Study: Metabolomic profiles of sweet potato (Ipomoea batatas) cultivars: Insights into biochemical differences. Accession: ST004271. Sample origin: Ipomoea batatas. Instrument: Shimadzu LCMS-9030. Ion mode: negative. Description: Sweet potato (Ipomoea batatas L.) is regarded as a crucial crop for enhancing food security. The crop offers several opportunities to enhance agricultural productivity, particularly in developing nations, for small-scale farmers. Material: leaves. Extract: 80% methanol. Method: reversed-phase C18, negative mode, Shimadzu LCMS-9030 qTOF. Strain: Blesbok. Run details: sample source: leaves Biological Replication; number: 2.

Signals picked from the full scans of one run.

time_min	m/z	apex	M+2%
0.27	145.9304	8.3e2	-
0.49	160.8418	1.3e3	-
0.49	219.8458	9.7e2	-
0.50	162.8385	1.1e3	-
0.50	226.9656	1.9e3	-
0.50	275.9062	1.2e3	-
0.50	322.9418	1.7e3	-
0.50	340.9467	1.6e3	-
0.50	392.9148	1.0e3	-
0.50	288.9367	9.6e2	-
0.50	304.9102	8.5e2	-
0.51	376.9111	2.3e3	-
0.51	378.9089	1.6e3	-
0.51	273.0575	1.5e3	-
0.51	496.9075	1.5e3	-
0.51	402.9174	1.4e3	-
0.51	458.8705	1.3e3	-
0.51	389.8874	1.2e3	-
0.51	495.9092	1.1e3	-
0.51	454.9269	1.1e3	-
0.51	234.9351	1.1e3	-
0.51	418.8903	2.1e3	-
0.51	380.9265	2.1e3	52
0.51	494.9078	1.9e3	-
0.51	462.8956	1.1e3	-
0.51	390.8912	1.1e3	-
0.51	377.9115	9.6e2	-
0.51	490.8955	9.5e2	-
0.51	289.9481	9.3e2	-
0.51	464.8944	9.3e2	-
0.52	431.9189	1.1e3	-
0.52	586.9055	3.0e3	-
0.52	629.8886	1.5e3	-
0.52	931.8470	1.4e3	-
0.52	758.8757	1.3e3	-
0.52	900.8541	1.0e3	-
0.52	817.3651	1.0e3	-
0.52	419.8910	9.6e2	-
0.52	587.9068	2.4e3	-
0.52	516.9017	2.2e3	26
0.52	558.9101	2.1e3	-
0.52	760.8737	2.0e3	38
0.52	627.8871	2.0e3	-
0.52	730.8810	1.9e3	85
0.52	645.8954	1.8e3	-
0.52	902.8499	1.7e3	-
0.52	656.8829	1.6e3	-
0.52	846.8587	1.5e3	-
0.52	873.8566	1.4e3	-
0.52	614.8993	1.3e3	-
0.52	657.8833	1.2e3	-
0.52	658.8821	9.5e2	-
0.52	740.8687	8.4e2	-
0.52	488.9043	8.1e2	-
0.53	515.9049	2.6e3	-
0.53	504.9168	2.5e3	-
0.53	628.8856	2.3e3	-
0.53	874.8545	2.1e3	56
0.53	559.9095	2.0e3	-
0.53	988.8328	1.7e3	-
0.53	903.8512	1.7e3	48
0.53	644.8951	1.6e3	-
0.53	560.9101	1.6e3	-
0.53	702.8862	1.5e3	-
0.53	654.8853	1.4e3	-
0.53	901.8520	1.3e3	-
0.53	787.8704	1.3e3	-
0.53	872.8523	1.2e3	-
0.53	655.8861	1.2e3	-
0.53	630.8855	1.2e3	-
0.53	729.8808	1.1e3	-
0.53	616.9010	1.1e3	64
0.53	615.9031	1.0e3	-
0.53	561.9095	1.0e3	-
0.53	742.8681	9.4e2	-
0.53	958.8366	8.8e2	-
0.53	626.8869	2.4e3	-
0.53	788.8677	1.8e3	44
0.53	674.8874	1.8e3	36
0.53	932.8452	1.3e3	-
0.53	646.8965	1.2e3	-
0.53	391.9392	1.1e3	-
0.53	701.8882	1.1e3	-
0.53	959.8331	1.0e3	-
0.53	930.8468	9.8e2	-
0.53	700.8857	9.6e2	-
0.54	670.8641	2.9e3	-
0.54	510.8813	2.6e3	-
0.54	672.8660	2.5e3	-
0.54	673.8680	1.8e3	-
0.54	624.8617	1.2e3	-
0.54	756.8477	1.1e3	-
0.54	303.9122	1.0e3	-
0.54	275.0698	9.5e2	-
0.54	596.8646	8.7e2	-
0.54	396.9003	3.1e3	54
0.54	470.9016	2.7e3	60
0.54	756.8272	1.9e3	-
0.54	728.8316	1.5e3	-
0.54	511.8836	1.5e3	-
0.54	216.9690	1.0e3	-
0.54	275.0551	8.4e2	-
0.54	526.8677	2.4e3	-
0.54	641.8478	2.3e3	-
0.54	668.8458	1.7e3	-
0.54	278.9165	1.6e3	-
0.54	527.8678	1.4e3	-
0.54	274.0633	8.9e2	-
0.55	638.8254	3.2e3	-
0.55	528.8649	1.6e3	-
0.55	560.8196	1.5e3	-
0.55	476.8576	1.3e3	-
0.55	644.7818	1.2e3	-
0.55	838.7687	1.2e3	-
0.55	362.8769	1.1e3	-
0.55	752.8050	1.1e3	-
0.55	130.9832	1.1e3	-
0.55	356.9206	3.0e3	47
0.55	722.7850	2.2e3	-
0.55	446.8401	1.8e3	-
0.55	444.8797	1.2e3	-
0.55	608.8052	3.2e3	76
0.55	382.1354	2.6e3	-
0.55	336.1304	1.6e3	-
0.55	692.7661	1.4e3	-
0.55	694.7692	1.3e3	-
0.55	248.8978	1.2e3	-
0.55	332.8593	1.1e3	-
0.55	289.9489	9.8e2	-
0.55	684.7373	9.8e2	-
0.55	468.9924	8.6e2	-
0.56	430.8528	2.1e3	-
0.56	316.8727	1.6e3	-
0.56	432.8499	1.6e3	-
0.56	600.7758	1.5e3	-
0.56	514.8163	1.4e3	-
0.56	598.7777	1.4e3	-
0.56	148.9493	1.3e3	-
0.56	494.8253	1.3e3	-
0.56	552.9535	9.0e2	-
0.56	400.8339	2.9e3	-
0.56	402.8319	2.1e3	-
0.56	232.9103	1.6e3	-
0.56	234.9083	1.1e3	-
0.56	380.8433	1.0e3	-
0.56	416.8221	1.0e3	-
0.57	128.9590	2.4e3	-
0.57	401.0165	1.7e3	-
0.57	296.8816	1.2e3	-
0.57	343.8917	1.1e3	-
0.57	318.8698	1.0e3	-
0.57	286.8542	8.9e2	-
0.57	545.1134	2.1e3	-
0.57	427.8533	1.4e3	-
0.57	390.8045	1.0e3	-
0.57	392.8029	9.0e2	-
0.57	175.9687	1.1e3	-
0.57	417.8245	8.9e2	-
0.57	259.9296	8.6e2	-
0.58	145.9492	1.5e3	-
0.58	118.9304	1.1e3	-
0.58	299.0982	3.2e3	-
0.59	535.0853	1.3e3	-
0.59	284.0984	9.9e2	-
0.59	275.0181	9.8e2	-
0.59	220.0824	8.2e2	-
0.59	113.0241	8.2e2	-
0.59	253.0929	2.0e3	-
0.59	390.9876	9.7e2	-
0.59	162.9395	2.4e3	-
0.59	446.1524	2.3e3	-
0.60	447.1365	2.1e3	-
0.60	264.9886	1.2e3	-
0.60	367.1058	1.2e3	-
0.60	488.0669	1.2e3	-
0.60	561.9996	9.5e2	-
0.60	146.0455	2.2e3	-
0.60	480.0356	1.3e3	-
0.60	291.0665	1.2e3	-
0.60	191.1381	1.0e3	-
0.60	276.0323	9.1e2	-
0.60	453.0165	2.5e3	29
0.60	191.1515	2.2e3	-
0.60	149.0450	1.4e3	-
0.60	488.1624	1.3e3	-
0.60	491.1621	1.2e3	-
0.60	395.0606	1.1e3	-
0.60	525.0558	9.8e2	-
0.60	480.1471	8.5e2	-
0.61	289.0695	3.2e3	-
0.61	316.0887	2.0e3	-
0.61	445.1571	1.2e3	-
0.61	339.0167	1.1e3	-
0.61	478.0380	2.7e3	-
0.61	294.0070	1.5e3	-
0.61	527.0448	1.2e3	-
0.61	418.0079	9.8e2	-
0.61	135.9206	9.5e2	-
0.61	578.9878	8.5e2	-
0.61	553.9679	8.1e2	-
0.61	479.1458	2.4e3	-
0.61	216.0361	1.2e3	-
0.61	552.0752	9.5e2	-
0.62	451.0186	3.0e3	-
0.62	607.1050	1.2e3	-
0.62	507.1573	2.8e3	-
0.62	267.0723	1.6e3	-
0.62	401.1305	1.6e3	-
0.62	423.0776	9.1e2	-
0.63	521.1733	9.1e2	-
0.63	337.0778	1.2e3	-
0.64	453.1037	2.6e3	-
0.64	365.0793	2.6e3	-
0.64	415.0422	1.6e3	-
0.64	551.9703	1.2e3	-
0.64	291.0490	1.1e3	-
0.64	285.9735	8.6e2	-
0.64	193.0611	3.2e3	-
0.64	254.0518	3.1e3	-
0.64	239.0771	2.2e3	-
0.64	363.0341	1.4e3	-
0.64	223.0458	1.0e3	-
0.64	191.2760	9.0e2	-
0.65	513.0145	8.8e2	-
0.65	245.0431	1.9e3	-
0.65	435.1260	1.8e3	-
0.65	195.0507	1.7e3	-
0.65	404.2336	1.6e3	-
0.65	549.1683	1.4e3	-
0.65	186.0259	1.0e3	-
0.65	601.1763	2.1e3	-
0.65	475.1310	1.9e3	-
0.65	241.0122	1.3e3	-
0.66	191.2036	1.2e3	-
0.66	237.0615	1.1e3	-
0.66	319.0539	1.1e3	-
0.66	333.0600	3.2e3	-
0.66	391.1059	2.4e3	-
0.66	672.0442	1.3e3	-
0.66	601.0711	1.2e3	-
0.66	571.0928	2.5e3	-
0.66	254.0156	1.9e3	-
0.66	191.4234	1.2e3	-
0.66	645.0255	1.1e3	-
0.67	115.0032	2.9e3	-
0.67	421.0399	2.4e3	-
0.67	226.9963	1.7e3	-
0.67	452.9627	1.7e3	-
0.67	415.0060	1.5e3	-
0.67	377.0497	1.3e3	-
0.67	430.8789	1.0e3	-
0.67	191.3101	9.3e2	-
0.67	319.0077	8.7e2	-
0.67	273.0380	8.5e2	-
0.67	441.0760	8.1e2	-
0.68	259.0227	1.5e3	-
0.68	404.2182	1.4e3	-
0.68	707.0198	1.1e3	-
0.68	329.9272	1.9e3	-
0.68	181.0714	1.6e3	-
0.68	682.9485	1.3e3	-
0.69	291.9711	1.7e3	-
0.69	110.9850	1.3e3	-
0.69	362.9975	1.9e3	-
0.69	326.9816	8.5e2	-
0.69	496.9151	2.5e3	-
0.70	824.8703	1.1e3	-
0.70	498.9150	9.8e2	-
0.70	547.0387	2.4e3	-
0.70	101.0240	8.8e2	-
0.70	710.9145	8.7e2	-
0.71	145.0140	1.5e3	-
0.71	726.8993	9.4e2	-
0.71	400.9541	8.8e2	-
0.71	594.8844	1.8e3	-
0.71	584.9948	9.7e2	-
0.71	672.9580	1.2e3	-
0.72	129.0189	2.4e3	-
0.72	650.9861	1.6e3	-
0.72	644.9890	1.3e3	-
0.72	356.9269	9.3e2	-
0.72	550.9312	8.8e2	-
0.72	326.9437	2.6e3	-
0.72	688.9430	2.0e3	35
0.72	460.9588	1.7e3	-
0.72	452.9726	1.6e3	-
0.72	578.9010	1.2e3	-
0.72	470.9592	1.1e3	-
0.72	191.3159	8.8e2	-
0.73	433.0032	2.2e3	-
0.73	480.9339	1.1e3	-
0.73	219.0143	9.6e2	-
0.73	556.9285	2.8e3	-
0.73	364.9003	1.8e3	-
0.73	629.0054	9.2e2	-
0.73	134.0468	1.0e3	-
0.74	473.9151	1.5e3	-
0.74	502.9878	1.1e3	-
0.74	462.8673	8.6e2	-
0.74	540.9447	1.4e3	-
0.74	191.2609	9.0e2	-
0.75	417.0175	1.0e3	-
0.75	191.1599	9.9e2	-
0.75	318.0583	1.6e3	-
0.75	435.9585	1.6e3	-
0.75	191.1176	1.6e3	-
0.76	371.8828	1.4e3	-
0.76	318.9711	1.1e3	-
0.76	340.9448	8.2e2	-
0.77	333.9270	8.6e2	-
0.78	205.0353	2.8e3	-
0.78	565.0485	1.1e3	-
0.80	147.0296	1.7e3	-
0.80	505.1420	1.6e3	-
0.80	461.0464	8.4e2	-
0.80	441.0764	9.4e2	-
0.81	513.1154	2.5e3	-
0.81	452.9798	9.2e2	-
0.81	117.0190	1.4e3	-
0.82	405.0264	2.2e3	-
0.82	459.1359	1.5e3	-
0.83	586.0489	9.2e2	-
0.83	310.9695	8.4e2	-
0.84	484.0161	1.5e3	-
0.84	415.1463	1.6e3	-
0.84	337.0448	1.3e3	-
0.85	405.0645	9.5e2	-
0.85	302.9924	9.4e2	-
0.86	319.0532	8.1e2	-
0.86	462.1554	1.4e3	-
0.87	133.0504	1.1e3	-
0.87	389.1186	8.5e2	-
0.88	471.0769	1.3e3	-
0.89	475.1684	8.4e2	-
0.89	457.0678	1.4e3	-
0.89	453.1117	1.4e3	-
0.89	449.0943	1.0e3	-
0.90	191.1233	1.0e3	-
0.91	545.1252	1.2e3	-
0.92	297.0981	1.4e3	-
0.93	372.1024	1.8e3	-
0.93	355.1249	1.5e3	-
0.93	345.0856	8.9e2	-
0.93	453.1099	1.2e3	-
0.94	309.1185	2.1e3	-
0.94	501.1471	1.8e3	-
0.94	422.0944	1.0e3	-
0.96	301.0931	9.7e2	-
0.96	331.0673	3.0e3	-
0.96	127.0031	9.2e2	-
1.02	429.0893	2.2e3	-
1.03	397.0621	8.7e2	-
1.05	300.0211	1.7e3	-
1.05	299.0777	1.0e3	-
1.06	455.1015	9.9e2	-
1.07	395.0294	1.9e3	-
1.08	345.0829	1.0e3	-
1.09	311.0778	9.2e2	-
1.10	282.0105	1.5e3	-
1.11	164.0721	1.9e3	-
1.11	273.0021	2.0e3	-
1.13	274.9994	8.7e2	-
1.13	315.0725	2.1e3	-
1.13	325.1145	1.4e3	-
1.15	463.1097	1.0e3	-
1.18	237.0439	8.3e2	-
1.18	343.0987	8.2e2	-
1.18	219.0144	8.2e2	-
1.24	417.1997	1.4e3	-
1.25	404.0843	1.2e3	-
1.27	503.1415	3.0e3	-
1.27	374.0733	8.6e2	-
1.29	301.0566	2.9e3	-
1.29	353.1998	1.9e3	-
1.30	420.1453	1.5e3	-
1.33	353.3631	9.9e2	-
1.34	353.3314	8.6e2	-
1.34	354.4125	8.7e2	-
1.34	353.6876	1.5e3	-
1.34	567.0977	9.1e2	-
1.35	353.5190	1.3e3	-
1.35	496.9979	1.0e3	-
1.36	353.8929	9.0e2	-
1.36	353.4838	1.1e3	-
1.36	354.0238	9.5e2	-
1.37	495.9949	2.9e3	-
1.37	178.9924	2.4e3	-
1.37	473.0403	2.5e3	-
1.37	353.5797	9.6e2	-
1.38	421.0710	2.3e3	-
1.38	438.0660	1.1e3	-
1.38	539.1180	9.5e2	-
1.38	442.9839	9.4e2	-
1.38	353.3037	9.0e2	-
1.39	411.0464	1.8e3	-
1.39	353.9523	1.3e3	-
1.39	465.0663	2.6e3	-
1.39	433.0995	1.8e3	-
1.39	353.6359	1.2e3	-
1.40	354.1870	1.4e3	-
